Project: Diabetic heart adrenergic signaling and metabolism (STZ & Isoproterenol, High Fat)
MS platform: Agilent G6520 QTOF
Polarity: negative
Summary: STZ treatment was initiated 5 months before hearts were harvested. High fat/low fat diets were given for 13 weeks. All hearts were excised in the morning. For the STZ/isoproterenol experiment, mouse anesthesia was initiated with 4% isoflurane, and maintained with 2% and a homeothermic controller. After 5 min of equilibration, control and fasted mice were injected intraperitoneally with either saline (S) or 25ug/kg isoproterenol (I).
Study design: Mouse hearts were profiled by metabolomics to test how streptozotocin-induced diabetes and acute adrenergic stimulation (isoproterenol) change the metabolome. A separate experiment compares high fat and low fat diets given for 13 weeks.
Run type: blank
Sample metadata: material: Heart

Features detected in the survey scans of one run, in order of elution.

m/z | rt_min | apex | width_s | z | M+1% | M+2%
280.981 | 5.54 | 6.1e2 | 15 | - | - | -
256.239 | 5.56 | 8.0e2 | 25 | - | - | -
289.061 | 5.59 | 9.7e2 | 18 | - | - | -
233.044 | 5.59 | 7.9e2 | 15 | - | - | -
208.933 | 5.59 | 7.2e2 | 16 | - | - | -
130.994 | 5.61 | 6.8e2 | 24 | - | - | -
176.897 | 5.61 | 5.8e2 | 11 | - | - | -
325.030 | 5.61 | 5.2e2 | 11 | - | - | -
442.133 | 5.63 | 9.0e2 | 11 | - | - | -
367.242 | 5.63 | 6.5e2 | 50 | - | - | -
195.906 | 5.63 | 5.7e2 | 64 | - | - | -
198.955 | 5.64 | 9.3e2 | 35 | - | - | -
280.988 | 5.64 | 6.6e2 | 14 | - | - | -
180.992 | 5.64 | 6.0e2 | 23 | - | - | -
329.289 | 5.64 | 5.5e2 | 8 | - | - | -
209.072 | 5.64 | 5.4e2 | 11 | - | - | -
136.935 | 5.68 | 9.4e2 | 37 | - | - | -
465.139 | 5.68 | 7.2e2 | 14 | - | - | -
263.009 | 5.68 | 7.1e2 | 13 | - | - | -
423.230 | 5.68 | 5.4e2 | 6 | - | - | -
135.895 | 5.68 | 5.3e2 | 19 | - | - | -
259.925 | 5.68 | 5.3e2 | 9 | - | - | -
249.037 | 5.69 | 7.3e2 | 8 | - | - | -
406.156 | 5.73 | 1.1e3 | 12 | - | - | -
745.927 | 5.73 | 5.6e2 | 70 | - | - | -
232.924 | 5.74 | 1.1e3 | 39 | - | - | -
227.201 | 5.74 | 7.2e2 | 9 | - | - | -
199.006 | 5.74 | 6.0e2 | 10 | - | - | -
165.040 | 5.74 | 5.6e2 | 14 | - | - | -
281.249 | 5.74 | 5.2e2 | 33 | - | - | -
635.210 | 5.76 | 6.1e2 | 18 | - | - | -
272.881 | 5.76 | 5.6e2 | 40 | - | - | -
208.071 | 5.78 | 9.9e2 | 64 | - | - | -
1010.004 | 5.78 | 7.7e2 | 280 | - | - | -
176.900 | 5.79 | 6.1e2 | 12 | - | - | -
208.934 | 5.83 | 7.2e2 | 8 | - | - | -
275.104 | 5.84 | 7.3e2 | 9 | - | - | -
241.214 | 5.86 | 5.8e2 | 5 | - | - | -
613.902 | 5.86 | 5.2e2 | 15 | - | - | -
311.167 | 5.86 | 5.2e2 | 17 | - | - | -
263.006 | 5.88 | 6.9e2 | 6 | - | - | -
233.042 | 5.88 | 6.4e2 | 8 | - | - | -
325.023 | 5.88 | 6.2e2 | 6 | - | - | -
465.131 | 5.89 | 8.9e2 | 10 | - | - | -
180.989 | 5.89 | 5.6e2 | 13 | - | - | -
176.982 | 5.89 | 5.2e2 | 29 | - | - | -
1015.991 | 5.91 | 6.1e2 | 99 | - | - | -
135.896 | 5.94 | 7.6e2 | 26 | - | - | -
193.055 | 5.94 | 7.0e2 | 53 | - | - | -
330.921 | 5.96 | 7.9e2 | 101 | - | - | -
265.030 | 5.96 | 5.2e2 | 12 | - | - | -
174.059 | 5.97 | 6.3e2 | 36 | - | - | -
208.071 | 5.99 | 1.2e3 | 44 | - | - | -
265.150 | 5.99 | 5.9e2 | 4 | - | - | -
289.060 | 6.01 | 1.1e3 | 15 | 1 | 33 | -
938.992 | 6.01 | 9.1e2 | 59 | - | - | -
465.146 | 6.01 | 7.1e2 | 14 | - | - | -
380.976 | 6.01 | 5.2e2 | 11 | - | - | -
325.185 | 6.02 | 5.6e2 | 12 | - | - | -
173.957 | 6.02 | 5.5e2 | 6 | - | - | -
176.896 | 6.02 | 5.4e2 | 6 | - | - | -
443.132 | 6.04 | 1.0e3 | 36 | - | - | -
233.042 | 6.04 | 6.8e2 | 8 | - | - | -
227.198 | 6.04 | 6.4e2 | 10 | - | - | -
613.898 | 6.04 | 5.9e2 | 8 | - | - | -
275.108 | 6.07 | 8.5e2 | 51 | - | - | -
280.984 | 6.07 | 5.5e2 | 33 | - | - | -
249.039 | 6.11 | 8.0e2 | 13 | - | - | -
177.042 | 6.12 | 9.3e2 | 53 | - | - | -
316.880 | 6.12 | 7.7e2 | 61 | - | - | -
289.121 | 6.12 | 5.4e2 | 18 | - | - | -
233.004 | 6.14 | 1.1e3 | 13 | - | - | -
701.514 | 6.16 | 8.6e2 | 229 | - | - | -
265.147 | 6.16 | 8.4e2 | 11 | - | - | -
248.976 | 6.17 | 1.1e3 | 10 | - | - | -
842.968 | 6.17 | 6.3e2 | 49 | - | - | -
136.935 | 6.19 | 8.6e2 | 18 | - | - | -
263.005 | 6.21 | 5.3e2 | 33 | - | - | -
984.989 | 6.22 | 5.8e2 | 41 | - | - | -
176.986 | 6.22 | 5.7e2 | 12 | - | - | -
260.917 | 6.26 | 5.4e2 | 31 | - | - | -
603.961 | 6.27 | 7.3e2 | 88 | - | - | -
312.909 | 6.27 | 6.2e2 | 37 | - | - | -
265.027 | 6.27 | 6.1e2 | 19 | - | - | -
259.920 | 6.27 | 6.0e2 | 14 | - | - | -
213.148 | 6.29 | 7.1e2 | 10 | - | - | -
271.104 | 6.32 | 9.2e2 | 14 | - | - | -
197.808 | 6.32 | 7.5e2 | 110 | - | - | -
380.974 | 6.32 | 6.0e2 | 25 | - | - | -
285.101 | 6.34 | 1.2e3 | 20 | - | - | -
281.247 | 6.34 | 5.3e2 | 19 | - | - | -
271.099 | 6.41 | 1.0e3 | 6 | - | - | -
256.238 | 6.41 | 7.9e2 | 3 | - | - | -
275.106 | 6.42 | 7.4e2 | 18 | - | - | -
336.899 | 6.42 | 5.4e2 | 11 | - | - | -
442.137 | 6.44 | 9.2e2 | 52 | - | - | -
233.044 | 6.46 | 9.6e2 | 13 | - | - | -
230.986 | 6.46 | 5.9e2 | 23 | - | - | -
265.146 | 6.46 | 5.4e2 | 10 | - | - | -
273.134 | 6.47 | 7.6e2 | 27 | - | - | -
407.158 | 6.49 | 5.6e2 | 23 | - | - | -
213.149 | 6.57 | 6.0e2 | 9 | - | - | -
180.992 | 6.57 | 5.6e2 | 26 | - | - | -
247.045 | 6.59 | 1.2e3 | 60 | - | - | -
312.908 | 6.59 | 6.7e2 | 73 | - | - | -
325.032 | 6.59 | 6.4e2 | 9 | - | - | -
271.100 | 6.60 | 9.5e2 | 17 | - | - | -
177.040 | 6.60 | 5.8e2 | 6 | - | - | -
330.976 | 6.62 | 7.1e2 | 102 | - | - | -
230.986 | 6.64 | 7.1e2 | 14 | - | - | -
171.136 | 6.64 | 6.0e2 | 4 | - | - | -
259.115 | 6.65 | 8.5e2 | 9 | - | - | -
599.233 | 6.65 | 7.1e2 | 65 | - | - | -
259.924 | 6.69 | 6.3e2 | 15 | - | - | -
284.269 | 6.69 | 6.1e2 | 47 | - | - | -
1010.010 | 6.70 | 6.7e2 | 18 | - | - | -
443.137 | 6.75 | 9.7e2 | 14 | - | - | -
256.239 | 6.77 | 5.4e2 | 18 | - | - | -
247.048 | 6.79 | 1.1e3 | 8 | - | - | -
171.135 | 6.79 | 5.6e2 | 19 | - | - | -
202.055 | 6.80 | 5.4e2 | 13 | - | - | -
223.033 | 6.82 | 1.0e3 | 6 | - | - | -
233.001 | 6.82 | 1.0e3 | 42 | - | - | -
794.952 | 6.82 | 5.8e2 | 59 | - | - | -
984.996 | 6.84 | 6.7e2 | 24 | - | - | -
141.017 | 6.87 | 1.3e3 | 56 | - | - | -
259.920 | 6.87 | 6.7e2 | 13 | - | - | -
230.986 | 6.87 | 5.5e2 | 9 | - | - | -
259.119 | 6.89 | 1.1e3 | 23 | - | - | -
282.207 | 6.95 | 8.7e2 | 14 | - | - | -
332.271 | 6.95 | 7.0e2 | 84 | - | - | -
367.239 | 6.95 | 6.6e2 | 14 | - | - | -
180.989 | 6.95 | 6.5e2 | 37 | - | - | -
635.210 | 6.97 | 7.6e2 | 99 | - | - | -
693.971 | 6.97 | 5.8e2 | 62 | 1 | 49 | -
249.036 | 6.97 | 5.6e2 | 24 | - | - | -
275.106 | 6.99 | 8.6e2 | 19 | - | - | -
198.956 | 7.00 | 9.5e2 | 43 | - | - | -
263.005 | 7.02 | 6.3e2 | 17 | - | - | -
271.103 | 7.04 | 1.1e3 | 57 | - | - | -
442.135 | 7.04 | 9.1e2 | 35 | - | - | -
345.095 | 7.05 | 6.2e2 | 8 | - | - | -
613.901 | 7.07 | 6.3e2 | 62 | - | - | -
136.934 | 7.09 | 7.9e2 | 83 | - | - | -
247.045 | 7.10 | 1.2e3 | 28 | - | - | -
230.985 | 7.10 | 8.0e2 | 18 | - | - | -
235.000 | 7.10 | 7.3e2 | 5 | - | - | -
332.268 | 7.12 | 5.3e2 | 17 | - | - | -
285.100 | 7.14 | 1.3e3 | 40 | - | - | -
289.059 | 7.14 | 1.1e3 | 21 | - | - | -
392.294 | 7.14 | 9.5e2 | 12 | - | - | -
313.078 | 7.14 | 8.3e2 | 14 | - | - | -
197.807 | 7.14 | 8.2e2 | 33 | - | - | -
160.840 | 7.14 | 5.6e2 | 20 | - | - | -
380.975 | 7.14 | 5.6e2 | 35 | - | - | -
130.994 | 7.14 | 5.1e2 | 18 | - | - | -
422.230 | 7.17 | 1.0e3 | 190 | - | - | -
302.930 | 7.17 | 6.2e2 | 12 | - | - | -
430.973 | 7.17 | 5.9e2 | 34 | - | - | -
256.238 | 7.19 | 6.4e2 | 31 | - | - | -
249.030 | 7.19 | 5.3e2 | 11 | - | - | -
430.978 | 7.20 | 5.6e2 | 6 | - | - | -
227.202 | 7.22 | 6.3e2 | 5 | - | - | -
423.217 | 7.22 | 6.1e2 | 16 | - | - | -
311.169 | 7.23 | 5.5e2 | 27 | - | - | -
193.055 | 7.25 | 7.2e2 | 34 | - | - | -
314.085 | 7.28 | 5.8e2 | 8 | - | - | -
877.949 | 7.28 | 5.5e2 | 94 | - | - | -
1015.990 | 7.28 | 5.4e2 | 46 | - | - | -
289.064 | 7.30 | 1.0e3 | 16 | - | - | -
265.148 | 7.30 | 9.3e2 | 22 | - | - | -
330.978 | 7.30 | 7.1e2 | 17 | - | - | -
297.047 | 7.30 | 6.5e2 | 9 | - | - | -
407.160 | 7.30 | 5.4e2 | 20 | - | - | -
174.059 | 7.30 | 5.2e2 | 11 | - | - | -
257.923 | 7.32 | 7.1e2 | 26 | - | - | -
208.072 | 7.33 | 1.2e3 | 47 | - | - | -
293.123 | 7.33 | 8.2e2 | 12 | - | - | -
176.984 | 7.33 | 5.5e2 | 22 | - | - | -
152.938 | 7.35 | 6.7e2 | 13 | - | - | -
272.883 | 7.35 | 5.4e2 | 66 | - | - | -
291.102 | 7.38 | 6.2e2 | 28 | - | - | -
691.986 | 7.40 | 5.7e2 | 7 | - | - | -
241.060 | 7.40 | 5.6e2 | 19 | - | - | -
202.054 | 7.40 | 5.3e2 | 27 | - | - | -
233.044 | 7.42 | 9.7e2 | 31 | - | - | -
240.062 | 7.42 | 8.5e2 | 10 | - | - | -
249.034 | 7.43 | 6.9e2 | 7 | - | - | -
392.289 | 7.43 | 6.6e2 | 10 | - | - | -
130.992 | 7.45 | 6.2e2 | 48 | - | - | -
1122.019 | 7.47 | 1.1e3 | 153 | - | - | -
613.900 | 7.47 | 5.6e2 | 69 | - | - | -
599.237 | 7.48 | 6.2e2 | 13 | - | - | -
174.060 | 7.48 | 5.3e2 | 6 | - | - | -
240.059 | 7.52 | 7.9e2 | 31 | - | - | -
230.986 | 7.52 | 6.9e2 | 24 | - | - | -
297.044 | 7.52 | 6.5e2 | 10 | - | - | -
275.107 | 7.53 | 1.1e3 | 17 | - | - | -
249.039 | 7.53 | 5.8e2 | 20 | - | - | -
91.023 | 7.53 | 5.3e2 | 40 | - | - | -
466.131 | 7.55 | 5.8e2 | 7 | - | - | -
872.187 | 7.55 | 5.8e2 | 28 | - | - | -
180.990 | 7.55 | 5.6e2 | 12 | - | - | -
329.289 | 7.55 | 5.1e2 | 33 | - | - | -
265.147 | 7.57 | 8.8e2 | 27 | - | - | -
171.137 | 7.57 | 8.6e2 | 28 | - | - | -
314.079 | 7.57 | 6.0e2 | 22 | - | - | -
208.071 | 7.58 | 9.4e2 | 47 | - | - | -
224.029 | 7.58 | 7.7e2 | 50 | - | - | -
289.118 | 7.58 | 5.1e2 | 14 | - | - | -
149.010 | 7.60 | 6.1e2 | 47 | - | - | -
176.898 | 7.60 | 6.0e2 | 25 | - | - | -
871.183 | 7.62 | 1.1e3 | 53 | 1 | 57 | -
263.009 | 7.62 | 5.3e2 | 13 | - | - | -
241.057 | 7.63 | 7.5e2 | 11 | - | - | -
225.027 | 7.63 | 7.1e2 | 43 | - | - | -
257.923 | 7.63 | 6.3e2 | 15 | - | - | -
193.057 | 7.63 | 5.9e2 | 24 | - | - | -
392.291 | 7.67 | 8.7e2 | 85 | - | - | -
284.270 | 7.67 | 7.5e2 | 20 | - | - | -
828.988 | 7.67 | 6.1e2 | 70 | - | - | -
367.244 | 7.68 | 7.8e2 | 94 | - | - | -
275.107 | 7.70 | 9.9e2 | 8 | - | - | -
171.135 | 7.70 | 6.7e2 | 10 | - | - | -
297.050 | 7.70 | 6.4e2 | 5 | - | - | -
380.978 | 7.70 | 5.8e2 | 7 | - | - | -
174.059 | 7.70 | 5.3e2 | 25 | - | - | -
389.309 | 7.72 | 6.5e2 | 69 | - | - | -
198.956 | 7.73 | 1.1e3 | 41 | - | - | -
480.971 | 7.73 | 5.3e2 | 41 | - | - | -
711.940 | 7.75 | 1.0e3 | 219 | - | - | -
136.937 | 7.75 | 9.2e2 | 18 | - | - | -
197.809 | 7.75 | 7.3e2 | 35 | - | - | -
693.969 | 7.75 | 5.3e2 | 29 | - | - | -
130.994 | 7.75 | 5.3e2 | 24 | - | - | -
271.103 | 7.77 | 1.1e3 | 23 | - | - | -
332.269 | 7.77 | 6.4e2 | 35 | - | - | -
162.840 | 7.77 | 6.0e2 | 17 | - | - | -
325.182 | 7.77 | 5.1e2 | 55 | - | - | -
406.159 | 7.78 | 1.1e3 | 163 | - | - | -
208.934 | 7.78 | 7.2e2 | 115 | - | - | -
330.920 | 7.78 | 5.8e2 | 20 | - | - | -
443.131 | 7.80 | 1.1e3 | 88 | - | - | -
111.001 | 7.80 | 7.1e2 | 32 | - | - | -
291.104 | 7.80 | 5.4e2 | 11 | - | - | -
215.095 | 7.82 | 9.9e2 | 12 | - | - | -
176.901 | 7.82 | 9.5e2 | 13 | - | - | -
176.981 | 7.82 | 5.6e2 | 25 | - | - | -
423.223 | 7.82 | 5.5e2 | 11 | - | - | -
465.125 | 7.83 | 7.5e2 | 8 | - | - | -
257.927 | 7.83 | 7.4e2 | 30 | - | - | -
599.234 | 7.87 | 6.0e2 | 16 | - | - | -
958.237 | 7.88 | 1.1e3 | 8 | - | - | -
312.911 | 7.88 | 5.8e2 | 30 | - | - | -
160.841 | 7.88 | 5.6e2 | 23 | - | - | -
265.029 | 7.90 | 5.1e2 | 18 | - | - | -
270.176 | 7.91 | 5.6e2 | 6 | - | - | -
227.200 | 7.93 | 6.9e2 | 34 | - | - | -
380.976 | 7.95 | 6.6e2 | 38 | - | - | -
319.138 | 7.95 | 6.1e2 | 8 | - | - | -
325.024 | 7.96 | 6.7e2 | 7 | - | - | -
332.267 | 7.98 | 6.8e2 | 12 | - | - | -
176.895 | 7.98 | 6.2e2 | 14 | - | - | -
176.984 | 8.00 | 7.6e2 | 8 | - | - | -
442.137 | 8.01 | 7.7e2 | 55 | - | - | -
307.142 | 8.03 | 7.1e2 | 9 | - | - | -
224.031 | 8.03 | 6.1e2 | 6 | - | - | -
249.034 | 8.05 | 7.1e2 | 19 | - | - | -
603.964 | 8.05 | 6.4e2 | 19 | - | - | -
599.233 | 8.05 | 6.0e2 | 56 | - | - | -
745.927 | 8.05 | 5.2e2 | 110 | - | - | -
285.101 | 8.06 | 1.3e3 | 75 | - | - | -
257.923 | 8.06 | 8.0e2 | 20 | - | - | -
325.032 | 8.06 | 7.2e2 | 6 | - | - | -
284.267 | 8.06 | 6.4e2 | 17 | - | - | -
174.057 | 8.06 | 6.2e2 | 4 | - | - | -
263.006 | 8.06 | 5.3e2 | 6 | - | - | -
259.921 | 8.06 | 5.3e2 | 13 | - | - | -
208.935 | 8.08 | 7.4e2 | 28 | - | - | -
254.176 | 8.08 | 6.0e2 | 17 | - | - | -
257.146 | 8.10 | 1.0e3 | 13 | - | - | -
173.044 | 8.10 | 8.9e2 | 11 | - | - | -
423.222 | 8.10 | 5.6e2 | 6 | - | - | -
828.991 | 8.11 | 6.2e2 | 34 | - | - | -
198.114 | 8.13 | 1.2e3 | 11 | - | - | -
141.017 | 8.15 | 1.1e3 | 52 | - | - | -
691.977 | 8.15 | 7.9e2 | 64 | - | - | -
193.054 | 8.15 | 6.9e2 | 13 | - | - | -
381.091 | 8.15 | 6.3e2 | 11 | - | - | -
223.028 | 8.16 | 1.3e3 | 21 | - | - | -
180.991 | 8.16 | 7.2e2 | 21 | - | - | -
227.199 | 8.16 | 6.2e2 | 11 | - | - | -
180.035 | 8.16 | 5.8e2 | 10 | - | - | -
230.986 | 8.18 | 9.7e2 | 33 | - | - | -
312.907 | 8.18 | 6.0e2 | 5 | - | - | -
141.014 | 8.20 | 1.1e3 | 9 | - | - | -
330.980 | 8.20 | 8.2e2 | 11 | - | - | -
1015.989 | 8.20 | 5.6e2 | 50 | - | - | -
265.155 | 8.23 | 7.5e2 | 9 | - | - | -
147.049 | 8.23 | 7.0e2 | 9 | - | - | -
332.271 | 8.25 | 6.1e2 | 12 | - | - | -
249.035 | 8.25 | 5.8e2 | 8 | - | - | -
136.935 | 8.26 | 9.1e2 | 34 | - | - | -
227.203 | 8.26 | 7.7e2 | 26 | - | - | -
146.028 | 8.28 | 8.7e2 | 105 | - | - | -
1161.991 | 8.28 | 5.6e2 | 71 | - | - | -
430.978 | 8.28 | 5.4e2 | 23 | - | - | -
322.117 | 8.30 | 5.8e2 | 11 | - | - | -
224.167 | 8.30 | 5.5e2 | 11 | - | - | -
177.042 | 8.31 | 8.5e2 | 34 | - | - | -
235.000 | 8.31 | 6.7e2 | 15 | - | - | -
316.880 | 8.33 | 7.5e2 | 109 | - | - | -
176.900 | 8.33 | 7.0e2 | 15 | - | - | -
198.183 | 8.33 | 6.2e2 | 5 | - | - | -
256.233 | 8.38 | 6.9e2 | 6 | - | - | -
345.090 | 8.38 | 5.9e2 | 10 | - | - | -
302.931 | 8.38 | 5.6e2 | 10 | - | - | -
232.923 | 8.40 | 1.2e3 | 15 | - | - | -
257.927 | 8.41 | 5.4e2 | 9 | - | - | -
430.979 | 8.41 | 5.3e2 | 5 | - | - | -
199.805 | 8.41 | 5.2e2 | 58 | - | - | -
233.043 | 8.43 | 1.0e3 | 39 | - | - | -
330.919 | 8.43 | 5.9e2 | 20 | - | - | -
824.979 | 8.43 | 5.5e2 | 49 | - | - | -
193.057 | 8.43 | 5.1e2 | 8 | - | - | -
232.925 | 8.45 | 1.1e3 | 12 | - | - | -
271.100 | 8.45 | 1.0e3 | 45 | - | - | -
406.159 | 8.45 | 8.9e2 | 56 | - | - | -
330.975 | 8.45 | 6.6e2 | 19 | - | - | -
157.121 | 8.46 | 8.6e2 | 14 | - | - | -
176.897 | 8.48 | 5.5e2 | 11 | - | - | -
272.885 | 8.48 | 5.3e2 | 7 | - | - | -
272.187 | 8.53 | 1.3e3 | 11 | - | - | -
143.071 | 8.53 | 1.1e3 | 8 | - | - | -
389.308 | 8.53 | 5.2e2 | 16 | - | - | -
247.050 | 8.54 | 1.2e3 | 27 | - | - | -
180.991 | 8.56 | 6.5e2 | 16 | - | - | -
184.099 | 8.56 | 5.2e2 | 40 | - | - | -
174.059 | 8.58 | 7.3e2 | 11 | - | - | -
136.932 | 8.59 | 8.2e2 | 19 | - | - | -
171.137 | 8.59 | 6.5e2 | 10 | - | - | -
316.876 | 8.59 | 5.7e2 | 9 | - | - | -
285.101 | 8.63 | 1.3e3 | 49 | - | - | -
1001.918 | 8.63 | 8.6e2 | 18 | - | - | -
78.920 | 8.63 | 5.4e2 | 17 | - | - | -
208.072 | 8.64 | 1.0e3 | 49 | - | - | -
617.444 | 8.64 | 9.3e2 | 32 | - | - | -
999.922 | 8.64 | 7.6e2 | 25 | - | - | -
325.028 | 8.64 | 6.8e2 | 44 | - | - | -
188.940 | 8.64 | 6.1e2 | 20 | - | - | -
613.897 | 8.64 | 6.0e2 | 28 | - | - | -
487.081 | 8.66 | 6.2e2 | 14 | - | - | -
485.083 | 8.66 | 5.2e2 | 7 | - | - | -
615.446 | 8.68 | 8.0e2 | 22 | - | - | -
284.269 | 8.68 | 6.5e2 | 26 | - | - | -
263.011 | 8.68 | 6.3e2 | 9 | - | - | -
235.003 | 8.68 | 5.3e2 | 7 | - | - | -
208.936 | 8.69 | 6.7e2 | 12 | - | - | -
130.993 | 8.71 | 7.0e2 | 34 | - | - | -
256.237 | 8.71 | 5.9e2 | 20 | - | - | -
233.044 | 8.73 | 1.1e3 | 28 | - | - | -
312.904 | 8.73 | 5.3e2 | 9 | - | - | -
177.042 | 8.74 | 6.7e2 | 35 | - | - | -
691.977 | 8.74 | 6.2e2 | 95 | - | - | -
171.137 | 8.74 | 5.9e2 | 17 | - | - | -
984.994 | 8.74 | 5.5e2 | 32 | - | - | -
938.994 | 8.76 | 8.2e2 | 66 | - | - | -
193.053 | 8.76 | 5.6e2 | 15 | - | - | -
232.924 | 8.78 | 1.3e3 | 37 | - | - | -
280.984 | 8.78 | 6.9e2 | 44 | - | - | -
265.149 | 8.78 | 5.8e2 | 35 | - | - | -
367.242 | 8.78 | 5.4e2 | 15 | - | - | -
981.297 | 8.78 | 5.3e2 | 8 | - | - | -
275.106 | 8.83 | 1.0e3 | 30 | - | - | -
227.203 | 8.83 | 7.6e2 | 26 | - | - | -
195.811 | 8.83 | 6.1e2 | 77 | - | - | -
316.881 | 8.83 | 6.1e2 | 29 | - | - | -
256.234 | 8.86 | 6.4e2 | 12 | - | - | -
701.505 | 8.86 | 6.3e2 | 10 | - | - | -
193.058 | 8.88 | 5.2e2 | 34 | - | - | -
146.030 | 8.89 | 5.4e2 | 10 | - | - | -
174.056 | 8.91 | 5.5e2 | 7 | - | - | -
176.897 | 8.94 | 6.4e2 | 7 | - | - | -
392.294 | 8.96 | 6.1e2 | 6 | - | - | -
465.133 | 8.98 | 7.3e2 | 14 | - | - | -
208.934 | 8.99 | 8.7e2 | 34 | - | - | -
573.495 | 8.99 | 7.2e2 | 56 | - | - | -
635.209 | 9.03 | 9.7e2 | 59 | - | - | -
247.048 | 9.04 | 1.2e3 | 18 | - | - | -
198.894 | 9.04 | 8.5e2 | 21 | - | - | -
289.062 | 9.04 | 8.4e2 | 19 | - | - | -
284.270 | 9.04 | 5.7e2 | 10 | - | - | -
330.977 | 9.06 | 5.7e2 | 23 | - | - | -
745.924 | 9.06 | 5.5e2 | 48 | - | - | -
636.213 | 9.08 | 5.8e2 | 42 | - | - | -
701.513 | 9.09 | 6.3e2 | 33 | - | - | -
152.939 | 9.09 | 5.7e2 | 36 | - | - | -
711.939 | 9.11 | 9.3e2 | 9 | - | - | -
380.980 | 9.11 | 6.0e2 | 13 | - | - | -
572.500 | 9.11 | 5.9e2 | 50 | - | - | -
